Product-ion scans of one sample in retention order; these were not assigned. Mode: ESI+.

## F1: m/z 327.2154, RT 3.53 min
Peak m/z,Height %
327.2129,87
325.2015,94
325.1601,54
311.1786,48
311.0998,35
309.2083,58
309.1645,64
308.1903,35
307.2198,40
293.1754,62
291.1948,44
291.1592,38
285.2811,94
264.1172,40
223.1323,44
215.1660,43
210.1527,37
207.1013,40
205.1218,36
203.1402,51
183.1035,72
181.1243,38
180.1064,34
173.0873,35
169.0855,46
155.1017,53
151.0757,36
149.1345,53
145.0993,38
143.1068,42
140.1199,40
133.0998,52
125.0974,57
101.0568,38
99.0479,100
95.0481,63

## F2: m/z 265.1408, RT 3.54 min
Peak m/z,Height %
265.1443,100
263.1005,19
249.1430,27
249.1108,48
247.1494,17
235.0896,20
227.0634,22
223.0967,18
209.1141,29
209.0742,24
208.1067,17
205.1272,36
204.0782,22
203.0970,24
202.1079,20
199.0783,20
196.0883,24
192.1524,17
191.0847,17
189.1289,31
187.0691,17
186.0969,17
185.1322,23
173.0594,27
165.0484,19
157.1042,17
150.0922,17
149.0762,22
145.1005,17
145.0666,22
139.1122,16
125.0646,19
112.0735,19
108.0836,18
97.0631,16
97.0269,18

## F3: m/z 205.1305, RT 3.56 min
Peak m/z,Height %
205.1315,100
202.0824,26
196.0771,21
194.0669,30
193.0629,19
188.1064,26
188.0710,17
187.1125,20
185.0571,22
184.0765,23
184.0307,22
178.1226,31
177.0882,19
175.0813,24
172.0687,26
163.9676,19
162.0943,17
159.0612,23
158.0849,21
155.0452,17
149.1296,20
149.0932,23
149.0252,26
146.0503,30
145.0621,18
144.1322,17
144.1084,22
130.0907,17
129.0655,17
128.0782,22
127.0812,18
125.0989,31
119.0828,18
105.0321,18
95.0494,16
77.0235,22

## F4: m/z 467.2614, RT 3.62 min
Peak m/z,Height %
467.2583,100
465.2863,21
465.2428,63
465.2043,21
451.2720,12
451.2277,10
447.2653,11
444.1720,9
437.1985,10
421.2230,15
415.2101,10
407.2480,9
405.2646,10
331.1617,12
310.1959,9
309.1240,10
305.1483,12
291.1967,14
267.1584,14
265.1441,24
251.1292,16
246.0538,10
239.0659,9
238.0158,9
227.0576,15
219.1415,9
211.1251,9
205.1263,13
182.0781,9
181.1240,9
156.0768,15
149.0973,9
135.0762,9
99.0425,14
98.9753,9
95.0863,9

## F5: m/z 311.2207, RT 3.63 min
Peak m/z,Height %
295.1913,67
295.1577,49
293.2119,100
293.1728,51
291.6862,50
291.1119,45
275.2009,69
265.0908,43
257.1913,75
256.1290,43
251.0938,45
245.1441,46
245.0756,49
225.1107,47
218.1626,44
213.1074,44
211.1694,56
202.1193,45
197.1370,49
189.1293,54
180.1118,53
177.1334,44
176.1083,47
169.0939,43
156.1091,46
155.0701,43
151.0428,54
135.0808,49
134.1052,44
129.0815,44
127.1100,78
126.0614,46
124.0795,49
123.0772,51
107.0815,42
81.0708,67

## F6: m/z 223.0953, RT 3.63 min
Peak m/z,Height %
223.0937,100
217.0775,18
213.0746,20
207.1058,16
205.1189,19
204.0941,18
200.9509,15
192.0699,15
188.0930,16
187.0719,17
187.0366,21
182.0674,18
178.1615,19
177.0540,19
167.0624,16
166.1361,18
165.1177,16
165.0939,15
165.0770,19
162.1172,24
157.0470,17
153.1304,17
153.0959,17
151.0440,23
149.0690,17
137.1101,22
137.0938,15
137.0612,22
135.0832,17
134.0707,16
123.0529,15
122.1021,15
121.0631,15
109.0842,17
101.0248,21
99.0484,20

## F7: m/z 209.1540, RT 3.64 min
Peak m/z,Height %
209.1553,100
207.0984,27
198.0726,22
197.0723,26
193.1154,26
191.1426,51
191.1075,43
177.0645,29
175.0755,22
168.0660,25
166.0976,27
166.0540,23
165.1264,38
164.1171,24
164.1074,28
163.1118,23
151.1126,53
150.0999,22
149.1291,28
148.1190,26
133.1032,24
131.0038,32
127.0763,47
125.0923,23
125.0634,30
124.1248,21
123.0793,21
116.0051,23
109.1028,23
109.0649,41
101.0508,26
99.0845,26
99.0445,44
97.0670,31
91.0561,21
79.0555,24

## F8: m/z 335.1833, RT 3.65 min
Peak m/z,Height %
335.1858,100
333.1695,24
325.1403,15
318.1983,16
317.2031,15
317.1185,21
301.1802,18
296.1124,21
289.1849,20
277.1434,15
250.1401,14
223.0908,17
215.0494,14
204.0912,15
197.1309,19
197.0763,15
191.1452,17
191.1040,28
181.0146,18
179.0754,17
175.1334,16
173.1292,17
161.1210,14
158.9986,15
153.0836,15
148.9743,18
133.0826,15
129.0904,16
127.0768,17
121.0674,17
120.0916,17
111.0823,15
98.9772,17
97.0641,17
95.0500,15
91.0552,17

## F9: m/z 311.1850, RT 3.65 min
Peak m/z,Height %
311.1828,75
309.1917,44
309.1609,100
295.1507,39
293.2141,48
293.1698,56
293.1403,45
292.1540,32
275.2083,36
275.1688,41
257.1916,55
257.1179,35
233.0639,32
217.1243,44
215.1469,35
211.1652,54
202.1051,39
197.2286,34
193.1304,37
189.1167,33
183.1392,31
177.1280,39
169.0864,50
167.1035,43
165.0948,38
163.1197,35
159.1165,32
155.0750,35
151.0366,39
133.1010,32
125.0963,59
123.0816,40
99.0456,85
98.0616,34
93.0725,44
81.0708,42

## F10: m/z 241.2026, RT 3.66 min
Peak m/z,Height %
241.2022,100
233.1125,13
224.1313,14
223.1361,25
220.0865,11
211.1231,11
211.0686,12
209.0916,15
207.1414,14
205.1234,12
204.0997,12
194.0642,12
191.0902,15
187.0746,15
183.1661,11
183.0950,18
179.0807,13
177.0910,11
165.0973,13
159.1037,12
159.0663,12
153.1279,12
139.1105,23
135.0461,13
127.0790,14
125.0968,11
125.0612,12
123.1147,17
123.0816,12
119.0243,13
113.0564,11
107.0506,13
100.0859,12
100.0501,11
99.0820,13
95.0813,11

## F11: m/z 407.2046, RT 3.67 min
Peak m/z,Height %
407.2039,100
405.1875,31
399.1667,9
391.2158,12
390.1956,11
389.1985,13
373.2219,10
365.8320,9
365.1935,9
335.1771,13
317.1175,11
309.1811,13
293.1456,10
279.1570,9
252.1299,17
251.1264,19
249.1462,15
236.1148,9
235.1749,9
232.1664,13
226.1207,9
225.1150,9
223.1293,9
221.0761,10
197.0833,10
193.0842,10
192.1028,12
191.0737,9
185.0786,9
176.1134,9
168.0736,9
167.0692,13
153.0589,9
134.0982,9
110.0413,9
88.0377,9

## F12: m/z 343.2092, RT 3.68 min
Peak m/z,Height %
343.2058,100
341.2751,38
341.1541,52
341.0931,35
327.1847,47
326.1698,33
325.2037,55
324.2152,97
323.1108,35
307.2336,33
307.1891,55
291.1628,52
281.1247,34
268.1940,42
265.1446,57
260.0781,36
226.1446,32
221.0466,32
218.1389,38
202.1079,33
191.1121,34
187.1387,33
181.0479,95
168.1407,34
167.9989,35
163.1106,33
154.1208,41
151.1099,41
144.1036,35
142.0562,33
131.0880,33
126.0613,33
123.0785,41
113.0585,32
100.0461,35
83.0499,58

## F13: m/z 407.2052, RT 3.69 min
Peak m/z,Height %
407.2035,100
405.1904,25
394.1240,9
392.2003,9
391.2481,17
389.1933,14
373.2343,14
372.1827,9
371.1726,12
355.0829,12
339.8348,13
323.1894,11
319.1244,12
309.2055,13
309.1679,10
271.1746,9
257.0667,12
236.0964,9
224.1043,10
213.0860,9
211.1398,11
208.0549,10
207.0990,13
207.0010,11
191.0819,9
187.1171,10
177.0538,10
169.1190,10
155.0997,14
153.0909,10
149.1004,10
147.0828,10
145.1004,9
143.1078,9
139.0793,10
108.0940,10

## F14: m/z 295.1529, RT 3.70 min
Peak m/z,Height %
295.1538,100
293.1790,11
279.1562,11
278.1891,11
277.1818,17
277.1513,30
277.1026,11
267.0979,10
262.1307,14
254.0982,11
253.0694,14
249.1464,11
241.0879,10
237.1487,14
232.1814,11
213.1730,12
210.1304,11
209.1181,11
207.1355,16
206.0868,15
197.1056,10
195.1073,11
193.1319,12
185.1326,12
175.0649,14
167.1457,11
149.1344,11
136.0969,11
135.1176,13
134.0844,10
133.1009,11
123.1178,11
120.0915,11
110.0705,11
108.0938,14
98.9771,12

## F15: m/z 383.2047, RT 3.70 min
Peak m/z,Height %
383.2033,100
381.2259,30
381.1883,50
374.1182,20
363.2357,17
325.1591,17
319.1848,25
290.2086,25
286.1064,17
284.7026,22
267.1191,28
266.0981,17
245.0940,20
221.1192,17
202.0852,26
198.0949,19
193.1347,18
189.1357,16
184.0761,54
183.1160,16
183.0623,16
165.0947,22
165.0573,16
157.1091,20
157.0717,16
153.0901,20
153.0564,22
149.0967,16
137.0989,18
131.0880,17
127.0784,25
123.0408,24
121.0673,34
117.0394,22
99.0461,37
93.0713,21

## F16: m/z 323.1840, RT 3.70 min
Peak m/z,Height %
307.1862,53
307.1564,55
306.8574,34
304.1171,35
289.1852,57
284.0723,43
267.0719,38
265.1378,51
260.1806,35
254.0697,42
247.1666,34
245.1283,41
241.0431,34
235.0994,34
224.1033,36
223.1333,36
219.1413,41
184.0684,34
173.9972,36
167.1111,47
167.0716,45
163.1138,33
161.1364,35
153.0540,34
150.0706,34
141.0982,39
139.1145,38
137.0983,100
127.0789,44
123.1146,35
122.0602,45
121.0608,34
110.0975,33
109.0703,41
93.0713,55
84.0602,33

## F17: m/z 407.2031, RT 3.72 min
Peak m/z,Height %
407.2014,100
405.1904,14
392.2633,11
391.2080,12
387.1771,10
383.2052,9
377.1273,10
363.2183,9
355.2253,11
331.2301,9
324.7352,10
321.2125,9
309.1368,9
306.1787,9
295.0799,10
293.1313,10
283.0513,11
265.1503,11
252.1184,10
251.1243,18
241.0987,10
239.1302,9
227.1244,15
227.0574,9
223.1382,9
208.0750,15
195.0970,9
193.1319,10
183.1014,9
155.1078,9
153.0893,10
150.0950,13
137.0611,10
123.0830,11
121.0673,9
99.0404,11

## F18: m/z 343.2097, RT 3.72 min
Peak m/z,Height %
343.2070,98
327.2179,46
324.2212,72
288.1985,43
283.1499,48
279.1773,38
277.0960,55
275.2064,36
271.8363,39
258.1181,41
247.1299,59
237.1668,37
221.0968,37
209.1144,46
202.1050,51
184.1332,37
183.1095,41
182.0546,58
181.0479,100
173.0932,59
171.1038,55
163.1068,35
163.0781,36
160.0833,39
157.0904,36
155.1086,47
153.0902,48
149.0956,85
139.0746,54
137.0657,35
125.0589,35
113.0992,37
110.0851,36
97.0632,64
85.0309,57
83.0481,44

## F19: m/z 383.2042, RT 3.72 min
Peak m/z,Height %
383.1985,100
381.2202,34
381.1876,76
367.2129,25
365.1950,29
363.1789,33
355.1114,24
349.2059,39
347.2274,31
340.1355,24
334.7017,23
319.1848,26
305.1413,24
296.1362,29
290.2112,25
289.1369,30
267.1172,55
265.1402,31
240.1069,26
223.1590,26
217.0861,23
209.1518,24
207.1470,27
191.1078,24
184.0724,52
183.1002,82
177.0903,29
172.0713,23
163.1108,27
142.0917,23
123.0441,34
121.1010,23
121.0673,24
117.0630,24
105.0749,27
104.1084,29

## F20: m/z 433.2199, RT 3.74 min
Peak m/z,Height %
433.2256,63
431.2442,31
431.2090,17
417.2043,35
415.1844,21
399.2045,22
397.1891,21
377.2006,17
361.1783,26
349.1800,16
308.1776,22
307.1686,100
285.1376,18
273.1309,20
265.1099,24
249.1431,22
245.1318,42
239.1701,23
231.1183,20
227.1288,18
225.1501,20
223.0966,17
213.1096,20
203.0666,21
197.1419,24
197.1224,19
189.1267,28
181.0439,24
173.0611,47
171.1082,16
171.0781,17
137.0587,24
131.0501,42
121.0695,19
113.0648,17
107.0482,54

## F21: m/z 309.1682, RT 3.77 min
Peak m/z,Height %
309.1672,100
307.1541,29
306.1195,14
299.1440,15
292.2270,14
291.1986,17
274.2079,15
273.1522,14
263.1617,17
257.1537,16
249.1441,17
233.1518,23
231.1315,14
209.1553,14
208.1496,15
208.0979,14
188.1118,23
184.9920,14
181.0856,23
175.1464,14
171.1092,14
165.0972,14
159.0838,14
153.0867,17
151.0795,16
149.0971,17
145.1005,17
133.1032,23
131.0902,20
125.0994,17
125.0655,15
123.1212,15
109.0342,15
107.0485,18
99.0447,25
97.1012,15

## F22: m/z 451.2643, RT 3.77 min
Peak m/z,Height %
451.2632,100
449.2396,72
435.2680,22
435.2340,16
433.2553,17
433.2196,12
432.2241,14
419.1783,12
391.2136,13
365.1744,12
359.1477,11
350.1718,11
324.6814,11
293.1483,12
291.1239,12
278.1559,11
267.1536,16
253.1041,22
250.1210,13
249.1463,22
245.1257,10
234.0603,11
224.1271,12
223.0995,12
215.1396,14
211.0606,15
209.1135,16
202.1054,14
170.1055,10
164.1025,11
155.1036,15
155.0788,11
149.0956,11
128.0782,11
125.0632,11
123.0839,11

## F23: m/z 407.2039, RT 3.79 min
Peak m/z,Height %
407.2029,100
405.3065,8
405.2789,8
405.1917,16
401.2245,9
391.1344,12
387.1923,8
373.2353,9
361.2004,13
348.1986,8
307.1432,10
299.0549,10
294.1418,9
293.1293,12
286.1217,10
261.1565,9
251.1249,16
249.1465,14
249.1146,9
243.0959,10
233.1520,10
233.1087,14
228.1237,12
227.1444,8
193.1293,12
173.1252,8
165.0948,16
163.1127,8
146.0889,8
145.0527,8
128.1143,8
127.0799,8
123.1146,8
123.0410,11
111.0824,8
95.0534,10

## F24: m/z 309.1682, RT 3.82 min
Peak m/z,Height %
309.1666,100
307.1718,53
293.2135,28
292.1958,21
291.1980,68
290.2167,22
275.1555,34
261.1116,22
249.1440,31
247.0724,38
245.1503,26
233.1551,29
228.0952,21
225.1191,26
223.1306,29
222.0842,24
193.0879,23
188.1175,22
184.0969,23
183.0639,22
167.1035,24
165.1229,28
165.0923,23
159.0798,41
155.1088,45
155.0941,23
147.1183,37
147.0805,25
139.0768,29
138.1012,21
137.0976,35
135.1154,22
132.0548,38
127.0763,23
121.1024,23
107.0512,53

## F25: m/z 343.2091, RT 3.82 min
Peak m/z,Height %
343.2048,71
341.1954,39
335.1641,29
325.2042,59
314.1616,39
309.2063,35
308.1885,39
307.1749,43
299.1340,28
291.2008,31
283.1639,49
267.1631,31
260.1328,29
233.1885,33
232.1393,28
201.1144,30
183.1007,38
181.0497,65
173.1215,56
171.1008,45
167.1103,50
165.0974,31
155.1066,67
153.0910,30
149.0933,28
142.1250,31
137.0957,65
137.0606,27
119.0887,48
111.0426,45
109.1070,38
107.0857,46
100.0501,27
98.1010,30
95.0865,100
81.0315,27

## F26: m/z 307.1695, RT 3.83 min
Peak m/z,Height %
307.1682,100
305.1371,22
292.1674,20
291.1935,38
290.2094,49
289.2794,19
289.2253,18
289.1754,24
285.1321,19
279.1283,20
262.2208,17
253.1010,23
251.2027,21
238.1413,18
220.0858,18
201.1001,17
195.1234,17
191.1478,18
187.1111,35
177.0565,19
175.1123,28
173.0999,29
171.0818,17
170.1214,17
167.0854,20
161.0615,17
147.0795,29
145.0986,25
135.0832,28
131.0478,47
127.1148,18
107.0519,66
101.0627,20
99.0430,28
85.0657,18
81.0690,17

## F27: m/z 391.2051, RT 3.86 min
Peak m/z,Height %
391.2095,100
389.2474,39
389.1960,20
374.2007,20
373.1920,12
357.1677,8
346.2045,7
342.1807,9
338.2023,8
295.1517,7
263.1714,12
260.0908,7
251.1286,10
248.1295,7
248.0815,7
245.1360,13
243.1186,8
227.1275,11
222.0822,7
217.1446,7
215.1251,10
213.1091,8
203.0935,15
199.1091,7
193.1264,7
184.0623,7
183.0960,7
167.0718,7
161.0103,7
159.0988,9
149.0213,9
137.0680,8
130.0974,7
123.0805,7
111.0491,8
107.0855,7

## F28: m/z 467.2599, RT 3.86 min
Peak m/z,Height %
467.2600,100
465.2419,32
464.8145,8
450.2502,8
438.2461,7
429.1175,7
423.1423,11
409.2083,10
407.2356,7
399.1045,6
395.2535,7
350.0250,6
324.1801,6
309.1685,12
275.1170,6
269.1487,8
265.1433,6
259.0883,6
253.1484,8
252.1246,7
251.1251,12
245.0960,6
225.1084,7
225.0577,6
222.1546,6
209.1173,6
205.0834,7
199.0923,7
189.1262,7
183.0933,8
177.0935,7
166.1001,7
165.0913,14
147.0914,7
105.0748,7
94.0732,7

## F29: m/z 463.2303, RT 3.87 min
Peak m/z,Height %
463.2289,100
461.2494,55
461.2165,54
461.1700,52
448.2717,34
448.2218,41
447.2484,41
427.2351,43
409.1973,46
407.2007,47
405.2281,52
390.1282,36
373.1793,73
283.1736,41
282.1570,55
281.1515,97
277.1258,34
267.1550,65
265.1011,40
261.1489,52
249.1087,34
245.1365,44
245.0660,34
235.1334,44
225.1154,45
221.1165,43
212.0782,39
211.1117,35
211.0744,77
204.1081,48
192.1027,33
189.1268,37
187.1118,34
177.1120,36
107.0481,62
81.0367,44

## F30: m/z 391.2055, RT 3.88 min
Peak m/z,Height %
391.2076,100
389.2502,32
389.1956,25
374.1921,12
373.1928,14
359.1438,13
333.1637,8
311.2119,8
310.6721,9
303.2014,8
285.1096,13
279.1516,8
272.0954,8
264.1624,9
249.1391,10
246.1370,7
245.1375,19
243.1110,8
233.1610,7
229.1140,9
228.0800,9
227.1252,18
213.1100,10
208.0751,9
205.1262,8
193.0850,8
187.1153,8
175.1125,8
168.0427,8
165.0922,9
163.1109,12
149.0828,7
135.0784,9
127.1305,8
125.0945,13
98.0695,7

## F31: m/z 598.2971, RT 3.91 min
Peak m/z,Height %
598.3011,37
596.3499,25
596.3161,37
595.3373,38
561.5793,20
537.8395,20
488.2870,24
434.2187,17
423.2366,17
420.2481,17
385.8366,19
381.2425,17
381.1920,18
325.1008,19
309.1660,22
307.1696,24
303.1633,28
295.1894,26
287.1836,20
281.1523,19
269.1977,22
263.0986,16
245.1532,17
225.1144,19
209.0771,16
206.1125,17
205.1290,20
203.1118,17
191.0682,17
184.1062,16
184.0736,100
167.0707,29
153.0677,16
149.0971,16
147.1190,17
133.0675,17

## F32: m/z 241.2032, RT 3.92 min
Peak m/z,Height %
241.2033,100
236.8761,3
233.1884,3
225.1055,2
224.1134,3
223.1677,5
223.0967,3
222.1503,4
209.1561,6
198.1146,3
195.1351,3
190.0881,3
190.0665,3
185.1230,3
183.1017,3
181.1245,3
173.1317,3
173.0978,3
172.0766,4
167.1065,3
157.0892,3
150.0634,3
142.0776,3
140.1459,6
137.0578,3
133.1017,3
123.1164,5
121.1023,4
101.0668,4
99.0445,9
97.0269,3
95.0514,3
93.0713,3
84.0876,3
81.0720,4
76.0427,3

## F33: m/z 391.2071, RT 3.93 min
Peak m/z,Height %
391.2093,81
389.2500,100
389.1916,24
380.7149,12
375.2057,11
374.7223,11
374.1876,13
373.1812,11
357.2569,12
355.2175,14
355.1822,16
333.1674,12
316.2014,11
314.1972,15
311.2216,11
303.1253,18
285.1490,15
271.0831,11
268.1648,12
245.1372,16
229.0930,15
227.1288,20
223.0908,11
218.7825,11
217.1548,12
204.1394,19
167.0363,20
160.1262,11
155.1096,21
149.0226,12
144.1180,12
141.0534,12
125.0612,11
119.0894,12
109.0994,18
101.0631,11

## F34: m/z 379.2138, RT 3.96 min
Peak m/z,Height %
379.2134,100
377.2165,63
377.2043,58
377.1542,37
363.1736,37
359.2162,57
343.2138,61
336.8730,38
321.1492,39
315.1452,41
297.1224,36
267.7645,35
263.1263,35
259.1652,57
257.1640,38
245.2000,46
245.1361,58
238.1721,44
221.1146,35
219.1060,40
202.1092,63
197.0834,39
196.0772,38
184.0739,60
183.1077,35
179.1285,57
177.1290,40
173.1004,36
167.0854,39
157.1241,35
137.0974,48
123.0410,64
110.0372,38
105.0749,46
98.0714,44
97.1033,49

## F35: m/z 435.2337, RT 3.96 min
Peak m/z,Height %
435.2354,100
433.2262,42
422.9954,9
419.2404,8
417.2523,9
417.2161,12
405.2283,9
401.2602,12
401.2244,9
398.2314,9
395.9773,8
389.1434,11
381.1882,8
377.3321,8
351.6822,9
351.2201,12
348.1105,8
340.7151,8
302.0671,9
281.1415,16
280.0925,11
262.1180,8
259.0852,10
245.0723,9
243.1590,9
237.0720,8
217.1033,14
209.1158,9
201.1099,13
161.0961,9
146.0984,8
137.0621,9
121.1067,9
115.0734,9
114.1009,9
93.0713,11

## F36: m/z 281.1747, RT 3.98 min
Peak m/z,Height %
281.1711,100
273.0964,41
265.1768,46
265.1421,62
264.1689,37
263.2112,41
262.1532,61
253.1421,40
252.1215,37
249.1128,45
245.1528,89
239.0993,45
236.1148,40
225.0935,55
223.0996,39
221.1175,43
221.0909,49
218.0508,40
213.0802,43
210.1506,48
203.0954,45
199.0923,38
185.0894,44
175.0596,43
161.0128,44
160.1210,41
155.1086,44
151.0830,39
145.0526,38
139.0430,39
128.9662,40
127.1105,36
125.0945,39
107.0862,83
101.0627,40
93.0732,37

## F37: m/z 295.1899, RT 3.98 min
Peak m/z,Height %
295.1880,87
293.6849,53
293.2150,41
288.9144,57
285.1288,48
279.1548,44
278.1382,42
277.1444,62
255.0917,46
253.1295,46
252.1657,40
248.1755,45
239.1917,48
226.0639,39
220.1135,41
217.1622,47
217.0861,45
209.1183,100
204.1194,39
196.0994,44
191.1093,40
189.1260,52
173.1350,52
170.0588,42
167.1111,52
165.0053,40
159.1164,44
156.1164,60
145.0996,64
123.0840,64
113.0599,48
112.0335,42
109.0280,40
107.0866,39
99.0809,55
85.0657,47

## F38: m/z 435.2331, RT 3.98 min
Peak m/z,Height %
435.2321,100
433.2654,30
433.2197,21
418.2139,21
417.2412,17
417.2125,16
417.1796,16
415.2014,14
353.2048,14
349.6941,15
337.1685,13
285.1321,14
265.1035,13
263.1290,27
259.0851,14
253.1548,16
248.1191,16
237.1034,15
235.1352,15
233.0941,13
228.1551,14
208.0951,13
190.1596,16
190.0873,17
188.0764,15
185.0867,14
167.1085,23
161.1087,15
153.0884,17
151.1172,17
147.0828,16
139.0418,16
125.0611,15
111.0823,15
109.0633,15
97.1013,15

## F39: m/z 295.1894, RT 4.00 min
Peak m/z,Height %
293.1698,100
277.2302,36
277.1886,38
272.1084,43
271.0644,64
259.1490,41
245.1251,39
234.1546,41
217.1974,36
217.1651,41
207.1069,48
204.0825,41
204.0115,40
203.1435,40
197.1196,36
193.1575,67
193.1236,44
191.1122,41
190.1295,41
189.1330,41
185.1029,39
180.1436,41
179.1125,36
177.1279,38
173.1370,46
151.0732,71
139.0746,56
137.1332,42
125.0969,42
123.1178,41
113.0626,42
110.0997,37
109.1004,78
109.0638,37
105.0728,46
99.0787,62

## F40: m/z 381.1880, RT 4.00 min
Peak m/z,Height %
381.1855,100
379.2438,40
379.2068,42
379.1716,75
371.1823,25
361.1885,34
349.1663,23
347.1817,26
336.2211,22
306.0812,23
305.1568,22
293.1775,24
266.1441,29
265.1411,23
259.1747,33
257.1689,24
239.1240,31
211.1358,33
211.1071,22
210.0872,22
207.1412,24
183.1002,26
181.1242,24
181.0894,27
173.1003,31
155.1095,30
151.0746,38
141.0910,22
121.0629,38
113.0965,40
112.1176,25
110.0705,26
99.0441,38
95.0523,22
87.0426,23
83.0499,22

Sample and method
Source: Homo sapiens
Mass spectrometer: maXis
Preparation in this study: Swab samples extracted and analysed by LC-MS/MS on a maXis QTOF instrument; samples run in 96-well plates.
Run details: material: skin of right hand
Title: Amazon skin and environmental samples
Keywords: Amazon, skin, environment
